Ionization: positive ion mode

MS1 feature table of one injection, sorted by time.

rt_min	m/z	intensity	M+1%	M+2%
2.37	574.275	8.3e3	-	-
2.37	639.837	5.7e3	-	-
2.37	734.301	3.7e4	28	-
2.37	386.630	3.4e4	33	-
2.37	405.600	6.4e3	38	-
2.37	221.169	5.4e3	-	-
2.37	475.745	4.9e3	-	-
2.38	577.264	8.8e3	-	-
2.38	335.856	8.8e3	56	-
2.38	441.331	8.0e3	-	-
2.38	297.666	7.7e3	-	-
2.38	341.860	4.9e3	71	-
2.38	475.496	1.0e4	-	-
2.38	718.041	6.5e3	131	-
2.38	633.329	6.0e3	86	-
2.39	281.113	1.6e4	-	-
2.39	682.043	1.3e4	114	-
2.39	418.230	1.0e4	-	-
2.39	379.631	6.0e3	-	-
2.39	534.291	1.9e4	-	-
2.39	400.972	1.2e4	-	-
2.39	255.945	1.2e4	-	-
2.39	532.779	1.0e4	-	-
2.39	401.217	8.4e3	-	-
2.39	532.530	7.9e3	79	-
2.39	534.958	7.2e3	-	-
2.39	435.490	6.5e3	-	-
2.39	435.235	6.2e3	53	-
2.39	236.999	4.9e3	-	-
2.40	561.538	7.8e3	-	-
2.40	561.285	7.0e3	-	-
2.40	443.488	6.6e3	-	-
2.40	590.985	6.1e3	-	-
2.40	692.041	1.0e4	119	-
2.40	443.238	7.5e3	-	-
2.40	419.896	6.9e3	70	-
2.40	437.261	6.4e3	48	-
2.40	521.280	6.0e3	56	-
2.40	565.050	5.4e3	-	-
2.41	618.813	1.5e4	-	-
2.41	500.517	1.2e4	60	-
2.41	618.566	1.2e4	86	-
2.41	590.302	1.1e4	28	-
2.41	472.926	9.9e3	82	-
2.41	564.791	6.6e3	52	-
2.41	565.042	5.4e3	-	-
2.41	619.313	5.4e3	-	-
2.41	667.017	5.2e3	135	-
2.41	500.767	1.4e4	-	-
2.41	590.052	8.5e3	91	-
2.41	488.726	6.7e3	49	-
2.42	132.101	6.0e3	-	-
2.42	442.563	1.4e4	83	-
2.42	390.186	7.5e3	-	-
2.42	601.313	7.4e3	38	-
2.42	622.317	6.1e3	-	-
2.42	362.192	5.9e3	-	-
2.43	676.340	1.6e4	42	-
2.43	718.306	1.6e4	29	-
2.43	558.288	1.6e4	-	-
2.43	378.632	1.3e4	31	-
2.43	676.082	1.2e4	98	-
2.43	601.319	6.9e3	-	-
2.43	685.821	5.2e3	-	-
2.43	743.716	4.9e3	102	-
2.43	487.258	4.9e3	54	-
2.43	558.039	1.3e4	73	-
2.43	288.169	6.4e3	-	-
2.43	549.757	5.7e3	-	-
2.43	160.076	5.1e3	-	-
2.44	283.175	1.8e4	-	-
2.44	686.318	1.2e4	-	-
2.44	362.637	8.8e3	33	-
2.45	255.942	1.1e4	-	-
2.45	231.907	5.3e3	-	-
2.45	316.211	2.3e4	21	-
2.45	504.939	9.4e3	104	-
2.45	272.933	6.7e3	-	-
2.46	434.876	2.0e4	70	-
2.46	651.805	1.3e4	62	-
2.46	418.197	8.2e3	45	-
2.47	447.523	9.5e3	61	-
2.48	687.325	1.5e4	65	-
2.48	461.250	6.0e3	80	-
2.48	257.979	5.8e3	-	-
2.48	454.726	4.9e3	64	-
2.48	458.556	3.6e4	69	-
2.48	471.206	1.3e4	71	-
2.48	301.120	7.7e3	-	-
2.48	353.655	6.5e3	-	-
2.49	490.210	1.6e4	73	-
2.49	715.836	1.6e4	66	-
2.49	488.282	6.1e3	28	-
2.49	368.159	5.1e3	-	-
2.49	384.772	1.1e4	48	-
2.49	505.595	7.7e3	-	-
2.49	424.898	7.2e3	85	-
2.49	351.209	5.8e3	-	-
2.49	367.909	5.2e3	58	-
2.50	779.855	2.3e4	77	-
2.50	174.022	1.9e4	-	-
2.50	771.872	1.7e4	88	-
2.50	128.019	1.5e4	-	-
2.50	505.265	1.0e4	84	-
2.50	507.591	1.0e4	83	-
2.50	399.923	9.5e3	-	-
2.50	426.136	8.6e3	-	-
2.50	400.168	7.7e3	-	-
2.50	798.832	5.4e3	-	-
2.50	532.891	1.4e4	74	-
2.50	514.916	1.3e4	98	-
2.51	465.233	9.0e3	31	-
2.51	344.182	1.0e4	-	-
2.51	269.126	8.0e3	-	-
2.51	443.574	7.0e3	70	-
2.52	198.939	1.6e4	-	-
2.52	285.101	1.3e4	-	-
2.52	188.919	1.2e4	-	-
2.52	318.878	1.2e4	-	-
2.52	151.035	9.2e3	-	-
2.52	231.907	8.7e3	-	-
2.52	280.094	5.8e3	-	-
2.52	167.013	1.3e4	-	-
2.52	585.372	1.1e4	-	-
2.52	118.064	5.2e3	-	-
2.53	120.080	1.2e4	-	-
2.53	488.282	7.7e3	-	-
2.53	364.190	6.7e3	-	-
2.53	417.244	5.2e3	-	-
2.53	180.101	5.1e3	-	-
2.53	396.872	2.3e4	-	-
2.53	393.176	2.3e4	-	-
2.53	535.881	1.7e4	71	-
2.53	517.912	1.6e4	101	-
2.53	784.342	1.5e4	76	-
2.53	402.415	1.0e4	-	-
2.53	146.060	9.3e3	-	-
2.53	388.683	8.3e3	68	-
2.53	388.934	8.3e3	34	-
2.53	530.557	8.0e3	87	-
2.53	393.429	7.8e3	-	-
2.53	617.324	7.3e3	-	-
2.53	803.316	6.3e3	72	-
2.53	548.532	5.3e3	-	-
2.53	795.335	5.1e3	51	-
2.54	392.927	3.8e4	-	-
2.54	295.130	2.4e4	14	-
2.54	517.907	1.7e4	98	-
2.54	776.352	7.6e3	97	-
2.54	560.257	2.3e4	82	-
2.54	820.901	1.9e4	92	-
2.54	839.872	8.6e3	78	-
2.54	529.298	8.4e3	-	-
2.54	594.802	7.6e3	74	-
2.54	263.138	5.6e3	-	-
2.54	437.754	5.3e3	64	-
2.54	572.907	5.2e3	64	-
2.54	547.606	4.8e3	99	-
2.55	130.159	1.6e4	-	-
2.55	397.206	1.3e4	-	-
2.55	832.397	6.1e3	-	-
2.55	588.780	5.8e3	-	-
2.55	667.068	5.7e3	-	-
2.56	344.228	1.6e4	-	-
2.56	667.324	8.8e3	44	-
2.56	327.200	2.4e4	17	-
2.56	481.224	1.6e4	53	-
2.57	519.248	8.5e3	60	-
2.57	464.845	6.3e3	-	-
2.57	464.645	5.6e3	-	-
2.57	257.975	5.1e3	-	-
2.57	547.759	2.1e4	54	-
2.57	378.158	8.6e3	54	-
2.57	463.907	6.9e3	93	-
2.57	443.211	5.0e3	60	-
2.58	255.945	1.2e4	-	-
2.58	374.204	5.1e3	36	-
2.58	358.198	1.9e4	-	-
2.58	118.122	5.2e3	-	-
2.59	583.282	3.3e4	53	-
2.59	559.355	6.0e3	-	-
2.59	246.170	2.3e4	-	-
2.59	401.839	1.2e4	-	-
2.59	471.596	7.3e3	87	-
2.60	661.059	9.2e3	-	-
2.60	660.774	1.7e4	-	-
2.60	770.738	1.5e4	72	-
2.60	660.922	1.3e4	-	-
2.60	679.355	1.3e4	-	-
2.60	678.927	1.3e4	-	-
2.60	660.630	1.3e4	-	-
2.60	792.080	1.3e4	-	-
2.60	993.901	1.1e4	-	-
2.60	621.072	8.7e3	-	-
2.60	834.250	8.1e3	150	-
2.60	578.302	8.1e3	-	-
2.60	578.437	7.2e3	-	-
2.60	715.649	6.9e3	-	-
2.60	594.433	6.5e3	-	-
2.60	578.176	6.3e3	-	-
2.60	621.821	6.3e3	-	-
2.60	715.216	6.3e3	-	-
2.60	661.208	6.0e3	-	-
2.60	679.493	5.6e3	-	-
2.60	578.557	5.5e3	-	-
2.60	452.729	5.2e3	-	-
2.60	770.400	4.8e3	-	-
2.61	828.422	4.1e4	-	-
2.61	710.363	3.7e4	-	-
2.61	621.318	2.6e4	-	-
2.61	621.450	2.5e4	-	-
2.61	709.652	2.1e4	43	-
2.61	621.195	2.0e4	58	-
2.61	710.505	1.9e4	-	-
2.61	621.573	1.8e4	-	-
2.61	679.067	1.5e4	-	-
2.61	993.506	1.5e4	-	-
2.61	827.761	1.5e4	84	-
2.61	993.704	1.4e4	-	-
2.61	660.912	1.2e4	-	-
2.61	993.304	1.1e4	-	-
2.61	770.568	1.1e4	113	-
2.61	661.064	1.1e4	-	-
2.61	715.355	1.0e4	-	-
2.61	671.069	9.2e3	-	-
2.61	791.911	9.1e3	111	-
2.61	834.241	8.7e3	140	-
2.61	715.497	8.6e3	-	-
2.61	792.407	7.6e3	-	-
2.61	670.922	7.1e3	-	-
2.61	994.101	7.1e3	-	-
2.61	782.576	6.3e3	-	-
2.61	460.118	6.1e3	-	-
2.61	671.209	5.5e3	-	-
2.61	782.405	5.5e3	-	-
2.61	827.926	4.0e4	140	-
2.61	671.782	2.0e4	64	-
2.61	516.289	2.0e4	59	-
2.61	460.838	1.4e4	67	-
2.61	834.415	1.2e4	-	-
2.61	653.065	9.2e3	-	-
2.61	443.200	7.9e3	95	-
2.61	834.744	6.8e3	-	-
2.61	336.395	6.2e3	-	-
2.61	357.179	6.0e3	-	-
2.61	435.539	5.9e3	77	-
2.61	690.749	5.6e3	78	-
2.62	605.329	1.6e4	59	-
2.62	416.540	6.7e3	-	-
2.62	399.521	5.8e3	83	-
2.62	594.315	5.0e3	61	-
2.62	383.895	2.4e4	77	-
2.62	442.591	1.8e4	81	-
2.62	403.889	1.3e4	47	-
2.62	279.096	7.5e3	-	-
2.62	272.933	7.2e3	-	-
2.62	397.889	4.9e3	-	-
2.63	575.343	2.0e4	65	-
2.63	586.330	9.2e3	-	-
2.63	608.312	8.8e3	57	-
2.63	476.275	6.6e3	28	-
2.63	677.498	7.1e3	-	-
2.63	500.596	4.9e3	-	-
2.64	677.351	6.9e3	-	-
2.64	320.124	6.8e3	23	-
2.64	677.639	6.8e3	-	-
2.64	733.848	6.6e3	-	-
2.64	677.789	6.2e3	-	-
2.64	790.240	4.9e3	-	-
2.65	123.040	1.2e4	-	-
2.65	190.089	7.5e3	-	-
2.65	231.907	6.0e3	-	-
2.66	393.208	3.3e4	-	-
2.66	388.253	2.3e4	-	-
2.66	371.227	1.2e4	-	-
2.67	272.936	7.2e3	-	-
2.67	386.872	7.1e3	-	-
2.67	594.110	5.5e3	-	-
2.67	571.102	5.4e3	-	-
2.67	599.385	5.1e3	37	-
2.68	687.318	2.2e4	67	-
2.68	471.204	7.7e3	50	-
2.69	417.453	3.9e4	44	-
2.69	417.703	3.2e4	-	-
2.69	814.917	2.8e4	71	-
2.69	556.265	2.4e4	85	-
2.69	272.186	1.2e4	-	-
2.69	377.144	1.2e4	-	-
2.69	672.353	1.1e4	64	-
2.69	672.848	7.3e3	53	-
2.69	399.126	7.1e3	-	-
2.69	418.204	6.0e3	-	-
2.69	578.310	5.9e3	-	-
2.69	568.913	5.3e3	-	-
2.69	617.361	1.7e4	31	12
2.69	409.217	1.0e4	71	-
2.69	215.125	8.3e3	-	-
2.69	538.280	6.1e3	-	-
2.69	833.891	6.0e3	65	-
2.70	777.633	3.8e4	133	-
2.70	541.285	3.3e4	52	-
2.70	948.213	2.5e4	88	-
2.70	147.091	1.3e4	14	-
2.70	947.962	1.0e4	-	-
2.70	787.369	8.9e3	69	-
2.70	830.401	6.6e3	-	-
2.70	957.946	6.6e3	-	-
2.70	393.759	5.8e3	-	-
2.70	373.843	5.8e3	50	-
2.70	504.588	5.4e3	-	-
2.70	787.116	5.4e3	140	-
2.70	830.599	5.3e3	-	-
2.70	793.189	5.3e3	-	-
2.70	830.200	5.2e3	-	-
2.70	330.203	5.2e3	-	-
2.71	759.373	3.1e4	-	-
2.71	948.461	2.9e4	11	-
2.71	758.576	2.0e4	75	-
2.71	948.961	1.4e4	-	-
2.71	766.559	1.3e4	-	-
2.71	766.359	9.8e3	23	-
2.71	437.869	8.8e3	66	-
2.71	220.063	6.0e3	-	-
2.71	793.380	5.4e3	-	-
2.71	237.002	4.9e3	-	-
2.71	766.765	1.0e4	-	-
2.71	766.960	5.9e3	-	-
2.72	583.702	1.2e4	-	-
2.72	118.065	5.4e3	-	-
2.72	465.921	5.3e3	61	-
2.72	516.304	4.9e3	65	-
2.72	486.590	1.3e4	-	-
2.72	583.903	9.9e3	-	-
2.72	583.500	8.5e3	-	-
2.72	486.418	8.1e3	122	-
2.72	486.923	5.9e3	-	-
2.73	736.164	1.0e4	-	-
2.73	736.361	7.4e3	-	-
2.73	578.806	7.0e3	62	-
2.73	364.185	5.4e3	26	-
2.73	919.949	5.3e3	58	-
2.73	736.562	5.1e3	-	-
2.73	323.104	5.0e3	-	-
2.73	491.932	1.0e4	78	-
2.73	591.806	9.1e3	66	-
2.73	407.527	5.6e3	-	-
2.74	394.873	2.7e4	51	-
2.74	413.883	1.1e4	67	-
2.74	386.166	5.7e3	-	-
2.74	431.711	5.4e3	-	-
2.74	478.237	6.6e3	-	-
2.74	620.320	5.3e3	59	-
2.74	638.251	5.1e3	-	-
2.74	530.307	4.9e3	61	-
2.75	538.783	1.8e4	-	-
2.75	447.567	8.7e3	69	-
2.75	400.582	5.3e3	63	-
2.75	478.484	5.3e3	-	-
2.75	432.279	3.0e4	14	-
2.75	437.236	2.5e4	18	-
2.75	538.533	1.4e4	98	-
2.75	300.199	1.1e4	31	-
2.75	415.253	8.3e3	-	-
2.75	365.865	7.4e3	70	-
2.75	548.289	6.3e3	56	-
2.76	343.540	2.2e4	52	-
2.76	599.390	2.1e4	-	-
2.76	514.803	8.8e3	55	-
2.76	384.872	5.0e3	-	-
2.76	525.869	1.9e4	-	-
2.76	526.067	1.7e4	-	-
2.76	525.665	1.4e4	-	-
2.76	688.773	1.2e4	65	-
2.76	263.138	1.1e4	-	-
2.76	657.078	1.0e4	45	-
2.76	656.834	9.0e3	98	-
2.76	596.650	6.0e3	35	-
2.76	526.467	5.0e3	-	-
2.77	343.129	1.1e4	-	-
2.77	507.937	1.0e4	73	-
2.77	381.203	6.8e3	-	-
2.77	356.688	6.7e3	-	-
2.77	381.456	5.9e3	-	-
2.77	680.355	5.8e3	-	-
2.77	669.795	5.0e3	-	-
2.78	416.200	1.2e4	47	-
2.78	544.629	1.2e4	82	-
2.78	793.441	9.4e3	42	-
2.78	277.802	7.3e3	-	-
2.78	511.296	6.0e3	-	-
2.78	248.223	1.6e4	-	-
2.78	632.789	5.8e3	-	-
2.78	456.236	5.0e3	-	-
2.79	442.927	4.0e4	72	-
2.79	663.884	1.7e4	68	-
2.79	455.573	7.8e3	81	-
2.79	420.764	5.8e3	-	-
2.79	328.221	4.8e3	-	-
2.80	609.297	8.8e3	-	-
2.80	245.135	5.5e3	-	-
